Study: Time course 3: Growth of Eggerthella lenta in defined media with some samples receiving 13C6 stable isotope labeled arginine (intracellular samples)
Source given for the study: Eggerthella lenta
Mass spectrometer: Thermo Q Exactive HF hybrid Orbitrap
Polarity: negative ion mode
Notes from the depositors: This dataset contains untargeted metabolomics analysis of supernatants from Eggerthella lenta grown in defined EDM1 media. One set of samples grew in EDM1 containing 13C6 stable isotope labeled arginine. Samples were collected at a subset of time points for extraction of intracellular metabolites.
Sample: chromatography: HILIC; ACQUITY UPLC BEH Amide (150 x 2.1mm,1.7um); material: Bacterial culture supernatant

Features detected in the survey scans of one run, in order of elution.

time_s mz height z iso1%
62 144.9563 2.1e5 - -
62 140.9862 1.7e5 - -
62 335.9127 1.6e5 - -
62 115.9162 1.5e5 - -
62 144.9311 1.4e5 - -
62 316.7795 1.4e5 - -
62 172.9581 1.1e5 - -
62 144.9170 9.6e4 - -
62 315.7716 9.0e4 - -
62 115.9270 7.5e4 - -
63 100.9337 1.5e7 - -
63 99.9259 3.0e6 1 10
63 200.8591 2.7e6 - -
63 101.9338 1.5e6 1 6
63 244.8489 1.0e6 - -
63 187.9419 5.8e5 - -
63 201.8592 5.3e5 - -
63 199.8511 4.1e5 - -
63 102.9320 3.9e5 - -
63 234.8199 3.1e5 - -
63 362.8758 2.9e5 1 22
63 198.8646 2.8e5 - -
63 245.8491 2.2e5 - -
63 290.8540 2.2e5 1 14
63 101.9415 2.1e5 - -
63 145.9267 1.7e5 - -
63 257.8567 1.7e5 - -
63 97.9314 1.5e5 - -
63 229.9374 1.5e5 - -
63 202.8577 1.5e5 - -
63 175.9289 1.4e5 - -
63 148.9392 1.3e5 - -
63 338.8594 1.2e5 - -
63 242.8545 1.1e5 - -
63 236.8173 1.1e5 - -
63 183.8561 8.9e4 - -
63 299.7765 8.5e4 - -
63 228.8538 8.4e4 - -
63 207.9312 8.1e4 - -
63 160.9187 7.4e4 - -
63 215.8460 7.4e4 - -
63 212.0752 5.9e6 1 11
63 190.9286 3.2e6 - -
63 91.0038 2.9e6 - -
63 231.9318 2.8e6 - -
63 146.9386 2.1e6 - -
63 228.9698 4.3e5 - -
63 102.9488 3.5e5 - -
63 232.9316 3.0e5 - -
63 189.9213 2.6e5 - -
63 118.9242 2.5e5 - -
63 164.0718 2.4e5 1 11
63 188.9332 2.0e5 - -
63 230.9669 1.6e5 - -
63 145.9307 1.6e5 - -
63 144.9432 1.3e5 - -
63 138.0197 1.1e5 - -
63 135.8948 1.0e5 - -
63 348.8596 8.3e4 - -
63 240.9112 7.4e4 - -
63 459.2032 7.3e4 - -
63 174.9562 7.1e4 - -
64 134.8947 8.3e5 - -
64 136.8917 2.5e5 - -
64 144.8904 1.2e5 - -
64 116.9045 1.0e5 - -
65 117.0193 3.9e5 - -
65 144.9538 9.7e4 - -
65 255.8224 1.6e5 - -
65 257.8193 1.6e5 - -
65 121.0295 1.6e5 - -
65 109.0295 1.1e5 - -
65 197.8080 1.1e5 - -
66 111.0200 1.6e5 - -
66 100.9535 7.5e4 - -
67 242.1763 6.8e5 - -
67 68.9958 3.7e5 - -
67 312.8365 2.9e5 - -
67 89.0245 1.8e5 - -
67 156.0126 1.8e5 - -
67 183.9344 1.2e5 - -
67 112.9857 3.9e6 1 2
67 235.9263 2.4e6 1 4
67 173.9262 1.8e6 1 2
67 212.9110 6.1e5 - -
67 241.9138 5.1e5 - -
67 129.9364 3.8e5 - -
67 225.8975 3.5e5 - -
67 325.1845 2.9e5 - -
67 233.9306 1.9e5 - -
67 174.9263 1.9e5 - -
67 252.9164 1.8e5 - -
67 311.1689 1.4e5 - -
67 265.1481 1.2e5 - -
67 231.8849 1.2e5 - -
67 210.0596 1.1e5 - -
67 212.9372 1.1e5 - -
67 299.9192 1.1e5 - -
67 227.8946 1.0e5 - -
67 469.7819 8.3e4 - -
67 171.9318 8.2e4 - -
68 116.9210 8.9e5 - -
68 163.8975 4.6e5 - -
68 215.8686 2.4e5 - -
68 165.8945 1.7e5 - -
68 119.9076 1.7e5 - -
68 217.8657 1.6e5 - -
68 228.1605 1.0e5 - -
68 242.8876 8.1e4 - -
68 259.8719 7.1e4 - -
68 100.9338 3.1e6 - -
68 116.0354 6.1e5 1 5
68 205.8398 1.3e5 - -
68 207.8369 1.1e5 - -
68 230.8695 8.6e4 1 27
69 128.0354 7.8e5 - -
69 130.9442 6.9e5 - -
69 129.0558 1.7e5 - -
69 226.9093 1.5e5 - -
69 98.0249 1.3e5 - -
69 102.0197 1.1e5 - -
69 87.0088 1.1e5 - -
69 131.9444 8.8e4 - -
69 267.8482 7.8e4 - -
70 91.0038 2.5e6 - -
70 243.8995 2.1e6 - -
70 245.8950 7.8e5 1 5
70 257.8194 6.6e5 - -
70 255.8224 6.4e5 - -
70 153.8686 2.4e5 - -
70 197.8080 2.2e5 - -
70 259.8163 2.1e5 - -
70 195.8110 2.0e5 - -
70 216.8809 1.8e5 - -
70 130.0510 1.6e5 1 10
70 155.8657 1.4e5 - -
70 199.8051 1.2e5 - -
70 218.8766 1.2e5 - -
70 219.8455 9.4e4 - -
70 224.8271 8.8e4 - -
70 222.8300 8.7e4 - -
70 315.8335 8.7e4 - -
70 265.8511 8.5e4 - -
70 261.8926 7.6e4 - -
70 209.9191 7.2e4 - -
70 196.8533 7.2e4 - -
71 61.9883 2.3e6 - -
71 282.8413 1.2e5 - -
72 240.9023 1.1e5 - -
73 61.9883 3.6e6 - -
73 207.9187 2.1e5 - -
73 116.9513 9.9e4 - -
73 257.8567 9.4e4 1 22
73 284.8383 7.1e4 - -
73 214.8801 1.6e5 - -
73 241.8992 1.5e5 - -
73 187.8611 7.3e4 - -
74 118.9269 1.6e5 - -
75 91.0038 2.6e6 - -
75 117.9287 6.7e5 1 7
75 248.9220 4.2e5 - -
75 114.9341 3.0e5 - -
75 140.9862 2.4e5 - -
75 216.8539 2.0e5 1 24
75 240.9110 1.5e5 - -
75 160.9356 1.4e5 - -
75 194.9059 1.4e5 - -
75 224.9089 8.7e4 - -
75 201.9062 8.4e4 - -
75 165.0226 8.3e4 - -
75 61.9974 8.2e4 - -
75 174.9562 7.3e4 - -
75 164.0718 1.8e5 1 9
76 130.0874 5.2e5 - -
76 116.0718 2.5e5 1 6
77 243.1604 1.5e5 - -
79 91.0038 2.5e6 - -
79 61.9883 1.0e6 - -
79 116.9210 7.0e5 - -
79 113.9263 3.3e5 - -
79 200.8590 2.5e5 - -
79 115.9433 1.1e5 - -
79 312.8365 1.0e5 1 26
79 100.9520 7.2e4 - -
80 99.9259 5.6e5 1 4
80 116.0354 4.1e5 - -
80 244.8488 9.0e4 - -
80 242.1764 8.9e5 1 15
81 115.8973 8.6e4 - -
82 228.1606 4.0e5 1 14
84 116.9210 5.5e5 - -
85 116.0354 4.6e5 - -
85 214.1451 1.7e5 - -
86 118.0510 1.6e5 - -
86 187.0977 1.6e5 - -
87 61.9883 1.3e6 - -
89 205.8398 8.3e4 - -
90 299.9193 9.9e4 - -
90 215.8687 9.4e4 - -
91 112.9857 1.4e6 - -
93 91.0038 2.6e6 - -
95 116.9210 3.7e5 - -
96 186.1137 8.3e4 - -
98 82.9542 3.2e5 - -
98 84.9513 1.2e5 - -
101 61.9883 1.5e6 - -
102 116.9210 3.3e5 - -
103 165.0193 2.9e5 1 9
105 91.0038 2.5e6 - -
105 99.9259 3.2e5 - -
105 85.9997 2.5e5 - -
105 113.9263 1.5e5 - -
105 61.9883 1.5e6 - -
105 130.0510 1.0e5 - -
106 137.0357 2.5e5 - -
107 105.9896 4.2e5 - -
108 91.0038 2.6e6 - -
111 61.9883 1.7e6 - -
111 116.0354 4.8e5 - -
114 116.9210 3.1e5 - -
116 91.0038 2.4e6 - -
122 145.0507 7.7e4 - -
122 61.9884 1.5e6 - -
123 61.9883 1.4e6 - -
125 116.0717 1.2e5 - -
125 282.8413 1.1e5 - -
125 91.0038 2.6e6 - -
131 117.9191 8.1e4 - -
133 91.0038 2.6e6 - -
133 61.9883 1.5e6 - -
133 116.0354 4.8e5 - -
133 118.0510 1.5e5 - -
134 116.9210 3.0e5 - -
134 116.0718 1.1e5 - -
134 132.8679 8.5e4 - -
138 91.0038 2.6e6 - -
138 85.9997 2.5e5 - -
139 130.0510 1.1e5 - -
139 101.9338 1.4e5 - -
146 91.0038 2.6e6 - -
146 255.8224 6.0e5 - -
146 257.8194 5.3e5 - -
146 116.0354 4.3e5 - -
146 116.9210 3.0e5 - -
146 99.9259 2.6e5 - -
146 68.9958 1.9e5 - -
146 118.0510 1.4e5 - -
146 315.8336 1.2e5 1 16
146 219.8455 9.7e4 - -
147 259.8164 2.1e5 - -
151 213.8797 8.9e4 - -
153 116.0355 3.0e5 - -
157 135.0106 1.3e5 - -
158 116.0354 4.2e5 - -
158 116.9209 2.6e5 - -
159 61.9883 1.5e6 - -
161 61.9883 1.8e6 - -
162 116.0717 1.2e5 - -
164 61.9883 1.7e6 - -
164 105.0176 1.1e5 - -
165 160.9356 3.8e5 - -
165 159.9392 9.7e4 - -
168 89.0052 2.1e5 - -
168 205.0141 1.0e5 - -
168 133.0121 9.4e4 - -
171 135.0107 2.5e5 - -
171 105.0172 1.6e5 - -
171 104.0209 7.1e4 - -
172 91.0038 2.4e6 - -
173 116.9209 2.3e5 - -
173 133.0121 7.4e4 - -
176 61.9883 1.5e6 - -
181 61.9883 1.3e6 - -
182 105.9896 5.0e5 - -
183 91.0038 2.5e6 - -
183 96.9602 7.9e4 - -
185 61.9883 1.7e6 - -
185 116.9209 2.5e5 - -
185 116.0354 3.6e5 - -
185 68.9958 1.9e5 - -
185 113.9263 1.2e5 - -
188 116.9209 2.5e5 - -
189 61.9883 1.5e6 - -
192 91.0038 2.3e6 - -
194 61.9883 1.5e6 - -
194 113.9263 1.2e5 - -
196 85.9997 2.6e5 - -
197 61.9883 1.7e6 - -
199 116.9209 2.4e5 - -
200 116.0354 3.9e5 - -
200 68.9958 1.7e5 - -
203 61.9883 1.6e6 - -
203 113.9263 1.2e5 - -
206 91.0037 2.5e6 - -
206 85.9997 2.9e5 - -
209 61.9883 1.6e6 - -
209 116.9209 2.3e5 - -
215 91.0037 1.8e6 - -
216 91.0037 2.5e6 - -
216 116.0354 3.4e5 - -
218 116.9209 2.4e5 - -
218 61.9883 1.6e6 - -
222 105.9896 4.6e5 - -
224 91.0038 2.6e6 - -
224 61.9883 1.7e6 - -
225 257.8194 5.7e5 - -
225 116.9209 2.4e5 - -
225 259.8163 2.0e5 - -
227 255.8224 6.3e5 - -
227 116.0354 3.9e5 - -
227 101.9338 1.3e5 - -
227 282.8413 9.5e4 - -
227 213.8799 8.8e4 - -
227 134.8947 1.9e5 - -
228 61.9883 1.6e6 - -
231 91.0037 2.5e6 - -
231 116.0717 9.3e4 - -
232 61.9883 1.6e6 - -
232 116.9212 2.1e5 - -
233 116.0717 8.7e4 - -
237 61.9883 1.3e6 - -
240 116.0717 8.8e4 - -
242 144.9235 1.2e6 - -
242 116.9209 2.4e5 - -
242 113.9262 1.1e5 - -
242 130.0510 9.7e4 - -
242 91.0037 2.6e6 - -
242 68.9958 3.0e5 - -
244 197.8080 1.6e5 - -
246 61.9883 1.4e6 - -
246 89.0245 1.7e5 - -
247 91.0037 2.5e6 - -
247 112.9857 2.3e6 - -
247 116.9209 2.1e5 - -
248 61.9883 1.5e6 - -
251 61.9883 1.6e6 - -
257 61.9883 1.9e6 - -
257 132.8679 1.4e5 - -
258 91.0037 2.8e6 - -
258 68.9958 2.3e5 - -
258 89.0245 1.5e5 - -
259 61.9883 1.9e6 - -
261 61.9883 1.8e6 - -
263 116.0354 4.2e5 - -
269 91.0038 2.7e6 - -
269 116.0717 1.0e5 - -
271 61.9883 2.2e6 - -
271 245.8949 4.0e5 - -
271 132.8679 2.1e5 - -
274 132.8679 2.4e5 - -
275 100.9337 3.5e5 - -
277 116.0354 4.7e5 - -
278 132.8679 2.7e5 - -
281 61.9883 2.1e6 - -
281 241.8992 1.3e6 - -
281 243.8995 1.1e6 - -
281 116.0354 4.4e5 - -
281 85.9997 3.4e5 - -
281 132.8679 2.9e5 - -
281 240.9023 2.8e5 - -
281 195.9061 1.2e5 - -
281 226.9092 8.3e4 - -
284 61.9883 1.7e6 - -
284 116.0717 1.1e5 - -
287 100.9337 2.5e5 - -
288 115.9208 4.8e5 - -
288 189.9317 1.6e5 - -
289 146.9387 1.1e6 1 2
289 130.0874 2.3e5 - -
289 102.9488 1.8e5 - -
289 213.8838 1.5e5 - -
290 91.0037 2.7e6 - -
290 61.9883 2.1e6 - -
290 105.9895 6.6e5 - -
290 207.9187 2.2e5 - -
290 239.9036 1.2e5 - -
290 130.0510 1.1e5 - -
290 145.9418 9.6e4 - -
291 116.0355 3.5e5 - -
292 115.9208 4.1e5 - -
293 61.9884 1.9e6 - -
293 111.0200 1.3e5 - -
294 132.8679 3.7e5 - -
294 143.8651 9.1e4 - -
296 100.9337 2.0e5 - -
297 91.0037 2.7e6 - -
297 214.8802 2.2e6 - -
297 216.8769 6.7e5 - -
297 115.9208 3.9e5 - -
297 85.9997 3.2e5 - -
297 168.8871 2.3e5 - -
297 224.9089 2.3e5 - -
297 118.0510 1.9e5 - -
297 212.8848 1.5e5 - -
297 336.8590 8.0e4 - -
300 215.8809 1.0e5 - -
304 91.0038 2.8e6 - -
304 61.9883 1.9e6 - -
306 186.8977 7.4e4 - -
308 61.9883 2.0e6 - -
